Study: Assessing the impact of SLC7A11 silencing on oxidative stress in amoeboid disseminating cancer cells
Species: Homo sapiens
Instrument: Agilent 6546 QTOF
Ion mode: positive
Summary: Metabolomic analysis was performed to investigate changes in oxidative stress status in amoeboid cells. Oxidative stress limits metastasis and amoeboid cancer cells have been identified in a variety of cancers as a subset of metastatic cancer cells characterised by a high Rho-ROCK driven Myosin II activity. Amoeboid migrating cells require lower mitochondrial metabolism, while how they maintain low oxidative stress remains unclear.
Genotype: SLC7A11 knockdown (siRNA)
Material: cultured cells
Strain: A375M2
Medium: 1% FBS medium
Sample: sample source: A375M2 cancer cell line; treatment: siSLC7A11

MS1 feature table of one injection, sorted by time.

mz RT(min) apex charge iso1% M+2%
213.122 8.89 9.2e3 - - -
261.143 8.89 6.7e3 - - -
626.769 8.89 6.5e3 - - -
414.838 8.89 6.3e3 - - -
214.926 8.91 2.0e4 - - -
136.061 8.92 8.2e3 - - -
183.112 8.92 5.7e3 - - -
469.208 8.92 5.6e3 - - -
216.121 8.92 5.3e3 - - -
239.965 8.94 1.1e4 - - -
215.137 8.94 1.1e4 - - -
287.096 8.94 9.9e3 - - -
143.080 8.94 9.1e3 - - -
282.891 8.94 7.8e3 - - -
281.079 8.94 7.4e3 - - -
155.117 8.94 7.1e3 - - -
479.023 8.94 6.2e3 - - -
396.891 8.94 6.1e3 - - -
144.101 8.94 5.3e3 - - -
124.075 8.94 5.2e3 - - -
198.140 8.96 1.6e4 - - -
265.114 8.96 1.5e4 - - -
128.070 8.96 1.4e4 - - -
566.843 8.96 1.2e4 - - -
457.041 8.96 1.1e4 - - -
169.133 8.96 7.9e3 - - -
180.929 8.97 2.0e4 - - -
231.119 8.97 7.9e3 - - -
302.890 8.97 7.7e3 - - -
100.075 8.97 7.1e3 - - -
100.038 8.97 6.3e3 - - -
410.816 8.97 6.1e3 - - -
100.963 8.97 5.3e3 - - -
258.880 8.99 9.8e3 - - -
158.096 8.99 7.3e3 - - -
118.946 8.99 7.3e3 - - -
198.939 9.01 2.3e4 1 16 -
456.825 9.01 1.0e4 - - -
604.789 9.01 8.4e3 - - -
176.979 9.01 5.8e3 - - -
236.909 9.01 5.7e3 - - -
230.888 9.01 5.4e3 - - -
428.826 9.02 2.5e4 - - -
588.822 9.02 9.6e3 - - -
218.938 9.04 1.5e4 - - -
394.851 9.04 6.6e3 - - -
127.071 9.04 5.9e3 - - -
212.088 9.06 2.3e4 1 15 -
140.949 9.06 1.2e4 - - -
441.785 9.06 1.1e4 2 75 -
126.936 9.06 1.1e4 - - -
118.927 9.06 7.7e3 - - -
626.775 9.06 6.3e3 - - -
327.200 9.06 5.9e3 - - -
218.910 9.06 5.5e3 - - -
174.877 9.06 5.4e3 - - -
648.752 9.06 5.4e3 - - -
117.930 9.07 1.4e4 - - -
246.933 9.07 1.3e4 - - -
227.174 9.07 9.5e3 - - -
450.808 9.07 9.3e3 - - -
136.930 9.07 8.3e3 - - -
223.140 9.07 7.8e3 - - -
102.942 9.09 6.0e3 - - -
233.890 9.09 5.3e3 - - -
599.387 9.11 1.4e4 1 40 -
578.362 9.11 5.4e3 - - -
124.075 9.12 5.2e3 - - -
339.084 9.16 5.3e3 - - -
363.160 9.17 1.1e4 1 29 -
124.042 9.17 7.4e3 - - -
143.996 9.19 1.1e4 - - -
112.978 9.19 8.5e3 - - -
287.084 9.21 9.3e3 - - -
193.093 9.21 8.8e3 - - -
282.082 9.21 7.9e3 - - -
266.104 9.21 5.9e3 - - -
539.981 9.21 5.6e3 - - -
242.915 9.22 2.6e4 - - -
100.027 9.22 1.6e4 - - -
123.045 9.22 1.1e4 - - -
491.097 9.22 7.7e3 - - -
142.015 9.22 6.5e3 - - -
472.156 9.22 5.8e3 - - -
339.964 9.22 5.4e3 - - -
627.883 9.22 5.2e3 - - -
506.072 9.24 2.5e4 1 30 -
329.109 9.24 2.3e4 1 23 -
396.895 9.24 1.6e4 - - -
165.053 9.24 1.3e4 - - -
351.090 9.24 1.3e4 - - -
124.060 9.24 1.1e4 - - -
681.169 9.24 8.9e3 - - -
107.048 9.24 8.1e3 - - -
524.996 9.24 7.5e3 - - -
253.540 9.24 7.3e3 - - -
488.131 9.24 7.1e3 - - -
344.042 9.24 6.9e3 - - -
150.075 9.24 6.6e3 - - -
361.968 9.24 6.1e3 - - -
420.856 9.24 6.1e3 - - -
719.982 9.24 6.0e3 1 42 -
594.841 9.24 5.9e3 - - -
521.037 9.24 5.9e3 - - -
352.506 9.24 5.2e3 - - -
470.130 9.24 5.2e3 - - -
846.207 9.24 5.2e3 - - -
127.065 9.26 2.2e4 - - -
128.001 9.26 2.2e4 - - -
265.102 9.26 2.1e4 - - -
365.968 9.26 1.9e4 - - -
331.085 9.26 1.8e4 1 20 -
512.089 9.26 1.7e4 - - -
566.976 9.26 1.5e4 - - -
238.093 9.26 1.4e4 - - -
332.075 9.26 1.1e4 - - -
120.080 9.26 6.9e3 - - -
333.070 9.26 6.9e3 - - -
742.928 9.26 5.3e3 - - -
329.062 9.27 2.3e4 1 17 -
202.923 9.27 2.0e4 - - -
358.977 9.27 1.8e4 1 32 -
434.843 9.27 1.7e4 - - -
496.112 9.27 1.5e4 1 47 -
571.883 9.27 1.1e4 - - -
524.004 9.27 8.9e3 - - -
786.908 9.27 7.6e3 - - -
341.041 9.27 7.5e3 - - -
720.947 9.27 6.6e3 - - -
303.060 9.27 6.4e3 - - -
182.020 9.29 2.1e4 - - -
418.877 9.29 1.5e4 - - -
237.100 9.29 1.3e4 - - -
440.859 9.29 1.1e4 - - -
572.992 9.29 1.0e4 - - -
677.128 9.29 9.3e3 1 24 -
610.804 9.29 9.1e3 - - -
769.829 9.29 6.7e3 - - -
361.945 9.29 5.8e3 - - -
775.843 9.29 5.7e3 - - -
764.912 9.29 5.6e3 - - -
609.831 9.29 5.4e3 - - -
544.993 9.31 2.1e4 1 19 -
490.096 9.31 2.1e4 - - -
848.185 9.31 2.0e4 1 37 -
599.881 9.31 1.4e4 1 18 -
736.920 9.31 1.4e4 1 21 -
533.937 9.31 1.1e4 - - -
369.041 9.31 1.0e4 - - -
661.151 9.31 8.8e3 1 51 -
668.046 9.31 8.3e3 - - -
704.012 9.31 8.1e3 - - -
593.861 9.31 8.1e3 - - -
531.006 9.31 8.0e3 - - -
758.901 9.31 7.6e3 - - -
409.180 9.31 7.6e3 - - -
769.822 9.31 7.1e3 - - -
192.032 9.31 7.0e3 - - -
786.899 9.31 7.0e3 - - -
654.767 9.31 5.9e3 - - -
753.858 9.31 5.5e3 - - -
698.966 9.31 5.4e3 - - -
224.905 9.31 5.4e3 - - -
797.821 9.31 5.3e3 - - -
699.119 9.31 5.3e3 - - -
299.996 9.31 5.2e3 - - -
363.979 9.32 2.6e4 1 22 -
204.002 9.32 2.5e4 - - -
577.900 9.32 2.4e4 1 18 -
555.917 9.32 2.3e4 1 13 -
682.035 9.32 2.2e4 1 25 -
363.990 9.32 2.1e4 - - -
452.149 9.32 1.9e4 1 35 -
714.941 9.32 1.8e4 1 20 -
407.954 9.32 1.6e4 - - -
621.863 9.32 9.4e3 - - -
632.786 9.32 8.9e3 - - -
534.080 9.32 7.2e3 - - -
560.959 9.32 6.1e3 - - -
101.011 9.32 6.0e3 - - -
791.809 9.32 5.9e3 - - -
198.962 9.32 5.7e3 - - -
720.958 9.32 5.5e3 - - -
934.859 9.32 5.2e3 - - -
189.041 9.32 5.2e3 - - -
401.937 9.34 2.3e4 1 17 -
474.117 9.34 7.9e3 1 44 46
550.999 9.34 7.4e3 - - -
599.386 9.34 7.3e3 - - -
155.153 9.34 7.0e3 - - -
725.998 9.34 6.9e3 - - -
420.854 9.34 6.1e3 - - -
710.021 9.34 5.9e3 - - -
738.031 9.34 5.5e3 - - -
671.110 9.34 5.3e3 - - -
462.842 9.34 5.2e3 - - -
112.006 9.36 8.4e3 - - -
732.013 9.36 7.5e3 - - -
316.209 9.37 9.5e3 - - -
275.144 9.37 6.2e3 - - -
399.124 9.37 5.6e3 - - -
114.091 9.39 2.1e4 - - -
187.095 9.42 7.9e3 - - -
377.142 9.42 7.0e3 - - -
233.890 9.42 5.3e3 - - -
566.842 9.44 8.5e3 - - -
136.061 9.44 5.8e3 - - -
407.186 9.46 1.4e4 - - -
249.156 9.46 1.2e4 1 19 -
315.012 9.46 6.7e3 - - -
123.043 9.47 1.1e4 - - -
351.090 9.47 6.6e3 - - -
100.963 9.47 5.5e3 - - -
119.048 9.47 5.5e3 - - -
696.533 9.49 2.5e4 1 50 -
107.048 9.49 1.8e4 - - -
165.053 9.49 1.7e4 - - -
372.120 9.49 1.4e4 - - -
359.761 9.49 1.3e4 2 54 -
134.059 9.49 8.8e3 - - -
521.036 9.49 5.9e3 - - -
370.158 9.51 1.3e4 1 24 -
195.111 9.52 1.9e4 - - -
432.277 9.52 1.1e4 1 23 -
287.095 9.52 7.5e3 - - -
795.074 9.52 7.3e3 - - -
110.059 9.52 5.5e3 - - -
113.022 9.54 2.0e4 - - -
756.118 9.54 1.4e4 1 39 -
290.580 9.54 9.7e3 - - -
986.002 9.54 9.4e3 - - -
143.080 9.54 8.3e3 - - -
562.185 9.54 7.5e3 - - -
932.085 9.54 7.5e3 - - -
155.117 9.54 7.5e3 - - -
457.041 9.54 6.5e3 - - -
247.105 9.54 6.5e3 - - -
992.016 9.54 6.2e3 1 41 -
169.132 9.54 5.8e3 - - -
748.358 9.54 5.2e3 1 45 -
133.031 9.56 1.5e4 - - -
320.120 9.56 1.1e4 - - -
1137.338 9.56 1.0e4 1 63 39
810.037 9.56 1.0e4 1 30 -
128.070 9.56 8.4e3 - - -
1145.997 9.56 7.5e3 - - -
202.071 9.56 7.0e3 - - -
386.549 9.56 6.6e3 2 36 -
758.106 9.56 6.2e3 - - -
110.008 9.56 6.0e3 - - -
297.086 9.57 1.6e4 - - -
970.035 9.57 1.3e4 1 29 27
275.566 9.57 8.3e3 2 38 -
567.360 9.57 7.4e3 - - -
227.101 9.57 6.5e3 - - -
209.091 9.59 1.8e4 1 20 -
455.157 9.59 1.8e4 1 28 13
948.055 9.59 1.7e4 1 38 17
255.096 9.59 1.5e4 - - -
405.523 9.59 1.2e4 1 19 -
1115.359 9.59 1.1e4 1 51 33
816.054 9.59 7.9e3 1 33 -
272.183 9.59 7.5e3 - - -
800.089 9.59 7.5e3 1 43 -
779.105 9.59 6.1e3 1 58 -
269.108 9.59 5.9e3 - - -
970.053 9.59 5.7e3 - - -
158.026 9.61 2.6e4 - - -
267.078 9.61 2.4e4 1 25 8
287.068 9.61 2.1e4 1 21 -
794.071 9.61 1.8e4 - - -
340.257 9.61 1.4e4 1 28 -
212.036 9.61 1.1e4 - - -
624.129 9.61 1.0e4 1 24 -
416.109 9.61 9.1e3 - - -
618.113 9.61 7.5e3 - - -
954.068 9.61 7.2e3 - - -
113.005 9.61 6.8e3 - - -
363.197 9.61 5.2e3 - - -
669.487 9.62 2.5e4 1 44 -
778.107 9.62 1.8e4 1 30 20
277.078 9.62 1.2e4 - - -
474.193 9.62 8.9e3 - - -
261.089 9.62 8.1e3 - - -
317.235 9.62 6.3e3 - - -
317.542 9.62 6.2e3 - - -
204.038 9.64 6.3e3 - - -
257.098 9.64 5.2e3 - - -
451.212 9.67 1.5e4 1 25 -
147.091 9.67 1.5e4 - - -
283.071 9.67 8.8e3 - - -
266.137 9.67 7.5e3 - - -
127.072 9.67 6.3e3 - - -
213.072 9.67 6.3e3 - - -
376.891 9.69 9.1e3 - - -
171.111 9.69 5.7e3 - - -
118.122 9.71 8.4e3 - - -
158.968 9.71 6.9e3 - - -
302.890 9.71 6.2e3 - - -
235.104 9.71 5.4e3 - - -
476.303 9.72 1.3e4 1 27 -
429.141 9.72 1.2e4 - - -
251.100 9.72 8.6e3 - - -
102.942 9.72 6.4e3 - - -
497.233 9.72 5.4e3 - - -
218.910 9.74 6.2e3 - - -
102.091 9.74 5.6e3 - - -
326.115 9.74 5.6e3 - - -
109.942 9.76 9.6e3 - - -
282.891 9.76 7.5e3 - - -
118.946 9.76 7.4e3 - - -
214.926 9.77 1.8e4 - - -
239.965 9.77 1.0e4 - - -
118.927 9.77 7.7e3 - - -
626.769 9.77 7.6e3 - - -
264.130 9.77 6.7e3 - - -
198.939 9.79 2.2e4 - - -
298.868 9.79 1.4e4 - - -
140.949 9.79 1.0e4 - - -
180.929 9.81 2.1e4 1 17 -
117.930 9.81 1.2e4 - - -
565.279 9.81 5.5e3 - - -
619.410 9.82 9.0e3 1 32 -
304.885 9.82 7.1e3 - - -
200.928 9.82 6.9e3 - - -
195.111 9.84 1.0e4 - - -
171.098 9.86 2.6e4 1 13 -
246.933 9.86 1.2e4 - - -
456.824 9.86 8.9e3 - - -
269.111 9.86 7.6e3 - - -
176.979 9.86 7.3e3 - - -
282.903 9.86 5.2e3 - - -
495.238 9.87 1.3e4 1 31 -
300.215 9.87 1.1e4 - - -
343.128 9.87 5.9e3 - - -
169.096 9.89 5.6e3 - - -
520.330 9.91 1.1e4 - - -
498.800 9.91 8.0e3 2 52 -
372.869 9.91 7.5e3 - - -
334.220 9.92 1.7e4 - - -
218.938 9.94 1.4e4 - - -
416.226 9.94 7.6e3 - - -
288.179 9.96 1.2e4 - - -
609.306 9.97 7.3e3 - - -
258.880 9.99 8.5e3 - - -
370.159 9.99 8.2e3 - - -
320.156 9.99 5.9e3 - - -
202.085 10.01 8.3e3 - - -
489.012 10.01 5.2e3 - - -
1122.968 10.02 7.9e3 - - -
1263.449 10.02 7.1e3 - - -
1263.338 10.02 7.0e3 - - -
732.495 10.02 7.0e3 - - -
1122.727 10.02 6.3e3 - - -
319.067 10.02 5.3e3 - - -
1263.078 10.02 5.2e3 2 108 -
295.124 10.04 1.7e4 - - -
186.057 10.04 7.1e3 - - -
133.031 10.04 6.0e3 - - -
180.079 10.04 5.3e3 - - -
1123.302 10.04 5.2e3 - - -
539.264 10.06 1.2e4 - - -
564.356 10.06 9.5e3 - - -
264.046 10.07 9.0e3 - - -
1122.956 10.07 5.5e3 - - -
212.156 10.09 2.6e4 - - -
101.070 10.09 2.0e4 - - -
471.058 10.09 1.3e4 - - -
453.341 10.09 1.1e4 - - -
183.148 10.09 7.8e3 - - -
267.119 10.09 7.2e3 - - -
169.132 10.09 5.9e3 - - -
290.194 10.11 2.5e4 - - -
115.086 10.11 1.6e4 - - -
229.153 10.11 1.5e4 - - -
334.115 10.11 1.5e4 - - -
251.101 10.11 1.3e4 - - -
301.112 10.11 1.2e4 - - -
819.141 10.11 1.2e4 - - -
144.064 10.11 1.1e4 - - -
458.154 10.11 9.6e3 - - -
112.111 10.11 9.3e3 - - -
113.070 10.11 8.2e3 - - -
1023.677 10.11 7.5e3 - - -
493.038 10.11 7.4e3 - - -
290.137 10.11 6.7e3 - - -
396.892 10.11 6.5e3 - - -
744.770 10.11 5.9e3 - - -
142.158 10.12 1.1e4 - - -
857.879 10.12 1.1e4 - - -
972.177 10.12 1.1e4 - - -
819.239 10.12 1.0e4 - - -
819.044 10.12 1.0e4 - - -
875.061 10.12 9.4e3 - - -
818.941 10.12 8.9e3 - - -
1076.954 10.12 8.0e3 - - -
972.294 10.12 7.8e3 - - -
653.332 10.12 7.6e3 - - -
744.680 10.12 7.6e3 - - -
953.186 10.12 7.5e3 - - -
